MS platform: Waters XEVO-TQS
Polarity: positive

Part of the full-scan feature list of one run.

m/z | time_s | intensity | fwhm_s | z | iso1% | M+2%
836.706 | 366 | 7.9e6 | 14 | - | - | -
184.149 | 368 | 5.0e6 | 20 | - | - | -
145.277 | 370 | 1.2e8 | 122 | - | - | -
836.066 | 370 | 7.9e6 | 16 | - | - | -
453.659 | 370 | 4.1e6 | 10 | - | - | -
145.341 | 372 | 1.2e8 | 80 | - | - | -
145.405 | 372 | 1.0e8 | 18 | - | - | -
147.006 | 372 | 9.8e7 | 100 | - | - | -
147.326 | 372 | 8.8e7 | 18 | - | - | -
230.256 | 372 | 7.7e7 | 8 | - | - | -
230.448 | 372 | 7.5e7 | 8 | - | - | -
230.320 | 372 | 7.2e7 | 8 | - | - | -
230.192 | 372 | 7.1e7 | 10 | - | - | -
230.384 | 372 | 7.1e7 | 12 | - | - | -
230.128 | 372 | 6.9e7 | 8 | - | - | -
230.512 | 372 | 6.8e7 | 8 | - | - | -
145.469 | 372 | 6.7e7 | 14 | - | - | -
230.063 | 372 | 6.3e7 | 8 | - | - | -
229.999 | 372 | 6.2e7 | 12 | - | - | -
230.576 | 372 | 6.1e7 | 8 | - | - | -
229.935 | 372 | 6.0e7 | 8 | - | - | -
59.011 | 372 | 5.5e7 | 16 | - | - | -
230.640 | 372 | 5.5e7 | 12 | - | - | -
229.871 | 372 | 5.4e7 | 8 | - | - | -
59.139 | 372 | 5.1e7 | 14 | - | - | -
229.807 | 372 | 4.2e7 | 12 | - | - | -
230.704 | 372 | 4.1e7 | 8 | - | - | -
145.533 | 372 | 3.0e7 | 16 | - | - | -
229.743 | 372 | 2.9e7 | 8 | - | - | -
230.768 | 372 | 2.5e7 | 8 | - | - | -
144.316 | 372 | 2.4e7 | 16 | - | - | -
55.809 | 372 | 1.9e7 | 8 | - | - | -
55.745 | 372 | 1.8e7 | 8 | - | - | -
145.661 | 372 | 1.6e7 | 8 | - | - | -
145.597 | 372 | 1.6e7 | 8 | - | - | -
59.779 | 372 | 1.6e7 | 6 | - | - | -
145.918 | 372 | 1.5e7 | 31 | - | - | -
55.681 | 372 | 1.4e7 | 10 | - | - | -
145.725 | 372 | 1.3e7 | 53 | - | - | -
60.292 | 372 | 1.3e7 | 6 | - | - | -
55.616 | 372 | 1.3e7 | 8 | - | - | -
836.194 | 372 | 9.6e6 | 16 | - | - | -
836.578 | 372 | 9.6e6 | 18 | - | - | -
82.900 | 372 | 9.3e6 | 8 | - | - | -
147.583 | 372 | 8.0e6 | 51 | - | - | -
836.770 | 372 | 7.7e6 | 20 | - | - | -
147.839 | 372 | 7.3e6 | 33 | - | - | -
836.898 | 372 | 6.6e6 | 12 | - | - | -
308.185 | 372 | 5.7e6 | 14 | - | - | -
59.075 | 374 | 5.3e7 | 14 | - | - | -
59.203 | 374 | 5.0e7 | 14 | - | - | -
59.331 | 374 | 3.9e7 | 16 | - | - | -
58.691 | 374 | 3.7e7 | 16 | - | - | -
59.395 | 374 | 2.8e7 | 18 | - | - | -
58.563 | 374 | 2.8e7 | 14 | - | - | -
56.129 | 374 | 2.2e7 | 8 | - | - | -
146.046 | 374 | 1.5e7 | 33 | - | - | -
342.762 | 376 | 4.5e7 | 10 | - | - | -
343.082 | 376 | 4.4e7 | 8 | - | - | -
342.826 | 376 | 4.3e7 | 10 | - | - | -
342.890 | 376 | 4.1e7 | 8 | - | - | -
342.698 | 376 | 4.0e7 | 10 | - | - | -
327.074 | 376 | 3.9e7 | 12 | - | - | -
343.018 | 376 | 3.9e7 | 10 | - | - | -
343.210 | 376 | 3.8e7 | 8 | - | - | -
342.954 | 376 | 3.8e7 | 12 | - | - | -
524.343 | 376 | 3.7e7 | 10 | - | - | -
326.882 | 376 | 3.6e7 | 29 | - | - | -
326.690 | 376 | 3.5e7 | 31 | - | - | -
327.010 | 376 | 3.5e7 | 31 | - | - | -
524.023 | 376 | 3.4e7 | 10 | - | - | -
147.454 | 376 | 3.4e7 | 14 | - | - | -
326.946 | 376 | 3.3e7 | 31 | - | - | -
326.754 | 376 | 3.3e7 | 29 | - | - | -
326.626 | 376 | 3.3e7 | 27 | - | - | -
326.818 | 376 | 3.3e7 | 29 | - | - | -
327.330 | 376 | 3.2e7 | 12 | - | - | -
327.138 | 376 | 3.1e7 | 29 | - | - | -
327.202 | 376 | 2.9e7 | 29 | - | - | -
327.394 | 376 | 2.8e7 | 8 | - | - | -
327.458 | 376 | 2.7e7 | 6 | - | - | -
326.562 | 376 | 2.6e7 | 29 | - | - | -
327.266 | 376 | 2.6e7 | 31 | - | - | -
329.123 | 376 | 2.4e7 | 22 | - | - | -
328.995 | 376 | 2.2e7 | 24 | - | - | -
327.522 | 376 | 2.1e7 | 6 | - | - | -
328.931 | 376 | 2.1e7 | 22 | - | - | -
328.803 | 376 | 2.1e7 | 22 | - | - | -
329.187 | 376 | 2.0e7 | 22 | - | - | -
329.315 | 376 | 1.5e7 | 20 | - | - | -
491.627 | 378 | 1.2e8 | 6 | - | - | -
700.086 | 378 | 1.2e8 | 8 | - | - | -
700.470 | 378 | 1.2e8 | 8 | - | - | -
700.406 | 378 | 1.2e8 | 8 | - | - | -
832.737 | 378 | 1.2e8 | 8 | - | - | -
491.563 | 378 | 1.2e8 | 6 | - | - | -
744.837 | 378 | 1.2e8 | 6 | - | - | -
832.032 | 378 | 1.2e8 | 8 | - | - | -
789.267 | 378 | 1.2e8 | 6 | - | - | -
469.474 | 378 | 1.2e8 | 8 | - | - | -
744.773 | 378 | 1.2e8 | 6 | - | - | -
700.150 | 378 | 1.2e8 | 8 | - | - | -
833.121 | 378 | 1.2e8 | 8 | - | - | -
833.249 | 378 | 1.2e8 | 8 | - | - | -
491.819 | 378 | 1.2e8 | 6 | - | - | -
469.410 | 378 | 1.2e8 | 8 | - | - | -
469.346 | 378 | 1.2e8 | 6 | - | - | -
789.395 | 378 | 1.2e8 | 6 | - | - | -
491.307 | 378 | 1.2e8 | 6 | - | - | -
700.342 | 378 | 1.2e8 | 8 | - | - | -
833.185 | 378 | 1.2e8 | 8 | - | - | -
469.538 | 378 | 1.2e8 | 12 | - | - | -
700.278 | 378 | 1.2e8 | 8 | - | - | -
491.755 | 378 | 1.2e8 | 6 | - | - | -
832.993 | 378 | 1.2e8 | 6 | - | - | -
491.883 | 378 | 1.2e8 | 6 | - | - | -
832.801 | 378 | 1.2e8 | 8 | - | - | -
447.385 | 378 | 1.2e8 | 6 | - | - | -
469.282 | 378 | 1.2e8 | 8 | - | - | -
745.221 | 378 | 1.1e8 | 6 | - | - | -
700.214 | 378 | 1.1e8 | 8 | - | - | -
789.331 | 378 | 1.1e8 | 6 | - | - | -
745.349 | 378 | 1.1e8 | 6 | - | - | -
469.602 | 378 | 1.1e8 | 6 | - | - | -
700.662 | 378 | 1.1e8 | 8 | - | - | -
833.313 | 378 | 1.1e8 | 8 | - | - | -
491.691 | 378 | 1.1e8 | 8 | - | - | -
469.730 | 378 | 1.1e8 | 6 | - | - | -
491.243 | 378 | 1.1e8 | 8 | - | - | -
789.459 | 378 | 1.1e8 | 6 | - | - | -
700.022 | 378 | 1.1e8 | 8 | - | - | -
745.285 | 378 | 1.1e8 | 6 | - | - | -
469.666 | 378 | 1.1e8 | 8 | - | - | -
700.982 | 378 | 1.1e8 | 8 | - | - | -
700.598 | 378 | 1.1e8 | 8 | - | - | -
832.929 | 378 | 1.1e8 | 8 | - | - | -
700.918 | 378 | 1.1e8 | 8 | - | - | -
833.377 | 378 | 1.1e8 | 8 | - | - | -
787.923 | 378 | 1.1e8 | 6 | - | - | -
469.858 | 378 | 1.1e8 | 6 | - | - | -
491.178 | 378 | 1.1e8 | 8 | - | - | -
831.968 | 378 | 1.1e8 | 8 | - | - | -
469.794 | 378 | 1.1e8 | 6 | - | - | -
701.046 | 378 | 1.0e8 | 8 | - | - | -
469.218 | 378 | 1.0e8 | 8 | - | - | -
447.449 | 378 | 1.0e8 | 6 | - | - | -
491.947 | 378 | 1.0e8 | 6 | - | - | -
447.705 | 378 | 1.0e8 | 6 | - | - | -
700.726 | 378 | 1.0e8 | 8 | - | - | -
832.865 | 378 | 1.0e8 | 8 | - | - | -
513.459 | 378 | 1.0e8 | 8 | - | - | -
447.513 | 378 | 1.0e8 | 6 | - | - | -
147.070 | 378 | 1.0e8 | 82 | - | - | -
491.114 | 378 | 1.0e8 | 6 | - | - | -
513.523 | 378 | 1.0e8 | 8 | - | - | -
447.577 | 378 | 1.0e8 | 6 | - | - | -
513.395 | 378 | 9.9e7 | 8 | - | - | -
745.413 | 378 | 9.9e7 | 6 | - | - | -
833.441 | 378 | 9.8e7 | 8 | - | - | -
447.321 | 378 | 9.7e7 | 8 | - | - | -
469.026 | 378 | 9.7e7 | 6 | - | - | -
513.587 | 378 | 9.7e7 | 8 | - | - | -
700.854 | 378 | 9.7e7 | 8 | - | - | -
447.641 | 378 | 9.7e7 | 6 | - | - | -
491.050 | 378 | 9.6e7 | 6 | - | - | -
513.779 | 378 | 9.6e7 | 8 | - | - | -
447.833 | 378 | 9.6e7 | 6 | - | - | -
513.267 | 378 | 9.5e7 | 8 | - | - | -
789.523 | 378 | 9.5e7 | 6 | - | - | -
490.986 | 378 | 9.4e7 | 6 | - | - | -
447.257 | 378 | 9.4e7 | 8 | - | - | -
513.331 | 378 | 9.4e7 | 8 | - | - | -
656.295 | 378 | 9.3e7 | 8 | - | - | -
699.958 | 378 | 9.3e7 | 8 | - | - | -
513.651 | 378 | 9.2e7 | 8 | - | - | -
656.423 | 378 | 9.2e7 | 8 | - | - | -
743.876 | 378 | 9.2e7 | 6 | - | - | -
513.843 | 378 | 9.2e7 | 8 | - | - | -
833.505 | 378 | 9.1e7 | 8 | - | - | -
700.790 | 378 | 9.1e7 | 8 | - | - | -
469.154 | 378 | 9.0e7 | 8 | - | - | -
468.962 | 378 | 8.9e7 | 6 | - | - | -
656.103 | 378 | 8.8e7 | 8 | - | - | -
656.615 | 378 | 8.8e7 | 8 | - | - | -
469.922 | 378 | 8.8e7 | 6 | - | - | -
469.090 | 378 | 8.8e7 | 6 | - | - | -
701.110 | 378 | 8.8e7 | 8 | - | - | -
447.128 | 378 | 8.7e7 | 6 | - | - | -
656.167 | 378 | 8.7e7 | 10 | - | - | -
447.769 | 378 | 8.7e7 | 6 | - | - | -
492.011 | 378 | 8.7e7 | 6 | - | - | -
656.487 | 378 | 8.6e7 | 8 | - | - | -
656.231 | 378 | 8.6e7 | 10 | - | - | -
513.715 | 378 | 8.6e7 | 8 | - | - | -
513.139 | 378 | 8.6e7 | 8 | - | - | -
468.898 | 378 | 8.5e7 | 6 | - | - | -
513.972 | 378 | 8.5e7 | 8 | - | - | -
745.477 | 378 | 8.4e7 | 6 | - | - | -
490.922 | 378 | 8.3e7 | 8 | - | - | -
513.907 | 378 | 8.3e7 | 6 | - | - | -
655.975 | 378 | 8.2e7 | 8 | - | - | -
656.039 | 378 | 8.2e7 | 8 | - | - | -
656.359 | 378 | 8.2e7 | 10 | - | - | -
656.551 | 378 | 8.1e7 | 8 | - | - | -
833.569 | 378 | 8.1e7 | 8 | - | - | -
447.193 | 378 | 8.1e7 | 8 | - | - | -
701.174 | 378 | 8.0e7 | 8 | - | - | -
656.935 | 378 | 8.0e7 | 8 | - | - | -
699.894 | 378 | 7.9e7 | 8 | - | - | -
789.587 | 378 | 7.9e7 | 6 | - | - | -
612.440 | 378 | 7.8e7 | 8 | - | - | -
701.238 | 378 | 7.8e7 | 6 | - | - | -
657.064 | 378 | 7.7e7 | 8 | - | - | -
612.248 | 378 | 7.7e7 | 8 | - | - | -
490.858 | 378 | 7.7e7 | 6 | - | - | -
789.651 | 378 | 7.6e7 | 6 | - | - | -
612.184 | 378 | 7.6e7 | 8 | - | - | -
612.312 | 378 | 7.6e7 | 8 | - | - | -
446.936 | 378 | 7.5e7 | 6 | - | - | -
447.064 | 378 | 7.4e7 | 6 | - | - | -
468.833 | 378 | 7.4e7 | 6 | - | - | -
492.075 | 378 | 7.4e7 | 6 | - | - | -
612.376 | 378 | 7.4e7 | 8 | - | - | -
535.804 | 378 | 7.4e7 | 6 | - | - | -
513.011 | 378 | 7.3e7 | 8 | - | - | -
513.203 | 378 | 7.3e7 | 8 | - | - | -
787.858 | 378 | 7.2e7 | 12 | - | - | -
657.000 | 378 | 7.2e7 | 8 | - | - | -
447.000 | 378 | 7.2e7 | 8 | - | - | -
745.541 | 378 | 7.2e7 | 6 | - | - | -
612.120 | 378 | 7.2e7 | 8 | - | - | -
656.743 | 378 | 7.1e7 | 8 | - | - | -
535.420 | 378 | 7.1e7 | 8 | - | - | -
535.740 | 378 | 7.1e7 | 8 | - | - | -
611.992 | 378 | 7.1e7 | 8 | - | - | -
470.050 | 378 | 7.0e7 | 6 | - | - | -
656.871 | 378 | 7.0e7 | 8 | - | - | -
535.548 | 378 | 6.9e7 | 8 | - | - | -
535.484 | 378 | 6.9e7 | 8 | - | - | -
701.302 | 378 | 6.9e7 | 6 | - | - | -
656.808 | 378 | 6.8e7 | 8 | - | - | -
612.056 | 378 | 6.8e7 | 8 | - | - | -
513.075 | 378 | 6.8e7 | 8 | - | - | -
656.679 | 378 | 6.8e7 | 8 | - | - | -
535.356 | 378 | 6.8e7 | 8 | - | - | -
535.292 | 378 | 6.7e7 | 8 | - | - | -
655.911 | 378 | 6.7e7 | 8 | - | - | -
833.633 | 378 | 6.7e7 | 8 | - | - | -
535.868 | 378 | 6.6e7 | 8 | - | - | -
492.139 | 378 | 6.6e7 | 6 | - | - | -
612.504 | 378 | 6.6e7 | 8 | - | - | -
612.568 | 378 | 6.6e7 | 8 | - | - | -
657.128 | 378 | 6.5e7 | 8 | - | - | -
789.715 | 378 | 6.5e7 | 8 | - | - | -
512.947 | 378 | 6.4e7 | 8 | - | - | -
745.605 | 378 | 6.4e7 | 6 | - | - | -
514.036 | 378 | 6.4e7 | 8 | - | - | -
535.612 | 378 | 6.4e7 | 8 | - | - | -
833.697 | 378 | 6.4e7 | 8 | - | - | -
512.883 | 378 | 6.4e7 | 8 | - | - | -
612.952 | 378 | 6.3e7 | 8 | - | - | -
745.733 | 378 | 6.3e7 | 6 | - | - | -
535.932 | 378 | 6.2e7 | 6 | - | - | -
535.676 | 378 | 6.1e7 | 8 | - | - | -
470.114 | 378 | 6.1e7 | 6 | - | - | -
490.794 | 378 | 6.1e7 | 6 | - | - | -
612.632 | 378 | 6.1e7 | 8 | - | - | -
833.761 | 378 | 6.1e7 | 8 | - | - | -
446.872 | 378 | 6.0e7 | 6 | - | - | -
611.928 | 378 | 5.9e7 | 8 | - | - | -
535.228 | 378 | 5.8e7 | 8 | - | - | -
789.971 | 378 | 5.8e7 | 6 | - | - | -
789.843 | 378 | 5.8e7 | 6 | - | - | -
657.192 | 378 | 5.8e7 | 8 | - | - | -
790.035 | 378 | 5.6e7 | 6 | - | - | -
743.812 | 378 | 5.6e7 | 6 | - | - | -
612.888 | 378 | 5.5e7 | 8 | - | - | -
535.996 | 378 | 5.5e7 | 8 | - | - | -
612.824 | 378 | 5.4e7 | 8 | - | - | -
492.203 | 378 | 5.4e7 | 8 | - | - | -
833.825 | 378 | 5.3e7 | 8 | - | - | -
657.256 | 378 | 5.3e7 | 8 | - | - | -
612.760 | 378 | 5.2e7 | 8 | - | - | -
535.100 | 378 | 5.2e7 | 8 | - | - | -
834.017 | 378 | 5.2e7 | 6 | - | - | -
535.164 | 378 | 5.1e7 | 8 | - | - | -
535.036 | 378 | 5.1e7 | 8 | - | - | -
789.907 | 378 | 5.1e7 | 6 | - | - | -
557.636 | 378 | 5.1e7 | 8 | - | - | -
468.769 | 378 | 5.1e7 | 6 | - | - | -
612.696 | 378 | 5.0e7 | 8 | - | - | -
512.819 | 378 | 5.0e7 | 10 | - | - | -
568.200 | 378 | 4.9e7 | 8 | - | - | -
611.864 | 378 | 4.9e7 | 8 | - | - | -
534.972 | 378 | 4.8e7 | 12 | - | - | -
568.328 | 378 | 4.8e7 | 8 | - | - | -
657.320 | 378 | 4.8e7 | 8 | - | - | -
568.264 | 378 | 4.7e7 | 8 | - | - | -
568.072 | 378 | 4.7e7 | 8 | - | - | -
790.227 | 378 | 4.6e7 | 6 | - | - | -
833.953 | 378 | 4.6e7 | 8 | - | - | -
534.908 | 378 | 4.5e7 | 8 | - | - | -
655.847 | 378 | 4.3e7 | 10 | - | - | -
568.008 | 378 | 4.3e7 | 8 | - | - | -
833.889 | 378 | 4.2e7 | 8 | - | - | -
568.392 | 378 | 4.2e7 | 8 | - | - | -
787.795 | 378 | 4.2e7 | 8 | - | - | -
557.700 | 378 | 4.2e7 | 8 | - | - | -
568.456 | 378 | 3.9e7 | 10 | - | - | -
568.136 | 378 | 3.9e7 | 10 | - | - | -
657.576 | 378 | 3.9e7 | 8 | - | - | -
568.520 | 378 | 3.8e7 | 8 | - | - | -
567.944 | 378 | 3.8e7 | 8 | - | - | -
568.776 | 378 | 3.6e7 | 8 | - | - | -
490.730 | 378 | 3.5e7 | 8 | - | - | -
536.252 | 378 | 3.5e7 | 8 | - | - | -
568.648 | 378 | 3.5e7 | 8 | - | - | -
567.880 | 378 | 3.4e7 | 10 | - | - | -
568.584 | 378 | 3.4e7 | 10 | - | - | -
568.712 | 378 | 3.3e7 | 10 | - | - | -
328.867 | 378 | 2.3e7 | 22 | - | - | -
329.059 | 378 | 1.9e7 | 22 | - | - | -
144.509 | 380 | 1.1e8 | 120 | - | - | -
831.904 | 380 | 6.0e7 | 8 | - | - | -
557.508 | 380 | 5.8e7 | 8 | - | - | -
557.444 | 380 | 5.3e7 | 8 | - | - | -
557.572 | 380 | 5.3e7 | 8 | - | - | -
557.252 | 380 | 4.8e7 | 8 | - | - | -
557.892 | 380 | 4.6e7 | 8 | - | - | -
557.380 | 380 | 4.6e7 | 8 | - | - | -
557.764 | 380 | 4.5e7 | 8 | - | - | -
557.316 | 380 | 4.3e7 | 8 | - | - | -
831.840 | 380 | 4.2e7 | 8 | - | - | -
557.956 | 380 | 4.1e7 | 8 | - | - | -
557.188 | 380 | 4.1e7 | 10 | - | - | -
579.404 | 380 | 4.0e7 | 8 | - | - | -
556.996 | 380 | 3.9e7 | 8 | - | - | -
579.532 | 380 | 3.9e7 | 8 | - | - | -
579.468 | 380 | 3.7e7 | 8 | - | - | -
834.337 | 380 | 3.6e7 | 8 | - | - | -
579.596 | 380 | 3.4e7 | 8 | - | - | -
236.147 | 384 | 1.1e7 | 12 | - | - | -
218.857 | 386 | 1.5e7 | 33 | - | - | -
329.251 | 386 | 1.5e7 | 10 | - | - | -
328.675 | 386 | 1.2e7 | 10 | - | - | -
328.611 | 386 | 1.1e7 | 10 | - | - | -
289.103 | 388 | 9.3e7 | 12 | - | - | -
287.694 | 388 | 6.6e7 | 10 | - | - | -
233.906 | 388 | 1.4e7 | 12 | - | - | -
233.778 | 388 | 1.2e7 | 12 | - | - | -
234.162 | 388 | 1.2e7 | 12 | - | - | -
289.359 | 391 | 9.3e7 | 12 | - | - | -
234.098 | 391 | 1.4e7 | 12 | - | - | -
326.498 | 391 | 1.3e7 | 10 | - | - | -
290.384 | 391 | 1.3e7 | 8 | - | - | -
233.842 | 391 | 1.1e7 | 12 | - | - | -
235.763 | 391 | 1.1e7 | 10 | - | - | -
236.083 | 391 | 1.1e7 | 12 | - | - | -
233.521 | 391 | 8.4e6 | 10 | - | - | -
288.975 | 393 | 1.1e8 | 12 | - | - | -
289.295 | 393 | 1.0e8 | 12 | - | - | -
289.231 | 393 | 9.6e7 | 12 | - | - | -
144.445 | 393 | 9.6e7 | 100 | - | - | -
289.039 | 393 | 9.2e7 | 12 | - | - | -
289.423 | 393 | 9.2e7 | 12 | - | - | -
289.487 | 393 | 8.7e7 | 12 | - | - | -
289.167 | 393 | 8.6e7 | 12 | - | - | -
289.551 | 393 | 8.2e7 | 12 | - | - | -
289.679 | 393 | 7.0e7 | 10 | - | - | -
289.615 | 393 | 6.8e7 | 12 | - | - | -
289.743 | 393 | 6.1e7 | 8 | - | - | -
289.808 | 393 | 5.0e7 | 8 | - | - | -
289.872 | 393 | 3.6e7 | 8 | - | - | -
147.454 | 393 | 3.3e7 | 8 | - | - | -
287.630 | 393 | 2.8e7 | 8 | - | - | -
289.936 | 393 | 2.4e7 | 8 | - | - | -
290.000 | 393 | 2.0e7 | 8 | - | - | -
235.827 | 393 | 1.2e7 | 10 | - | - | -
234.034 | 393 | 1.1e7 | 12 | - | - | -
329.379 | 393 | 1.1e7 | 16 | - | - | -
235.955 | 393 | 1.1e7 | 12 | - | - | -
234.226 | 393 | 1.1e7 | 10 | - | - | -
236.275 | 393 | 9.4e6 | 8 | - | - | -
236.211 | 393 | 9.3e6 | 10 | - | - | -
227.246 | 393 | 8.8e6 | 10 | - | - | -
233.457 | 393 | 8.7e6 | 10 | - | - | -
227.438 | 393 | 7.5e6 | 8 | - | - | -
58.819 | 395 | 5.3e7 | 12 | - | - | -
59.011 | 395 | 4.9e7 | 16 | - | - | -
58.755 | 395 | 4.6e7 | 16 | - | - | -
58.691 | 395 | 4.2e7 | 16 | - | - | -
59.331 | 395 | 3.8e7 | 14 | - | - | -
58.627 | 395 | 3.7e7 | 12 | - | - | -
837.218 | 395 | 2.3e7 | 31 | - | - | -
837.154 | 395 | 2.2e7 | 33 | - | - | -
58.499 | 395 | 1.8e7 | 14 | - | - | -
59.908 | 395 | 1.7e7 | 14 | - | - | -
60.164 | 395 | 1.6e7 | 14 | - | - | -
60.036 | 395 | 1.6e7 | 27 | - | - | -
59.779 | 395 | 1.6e7 | 14 | - | - | -
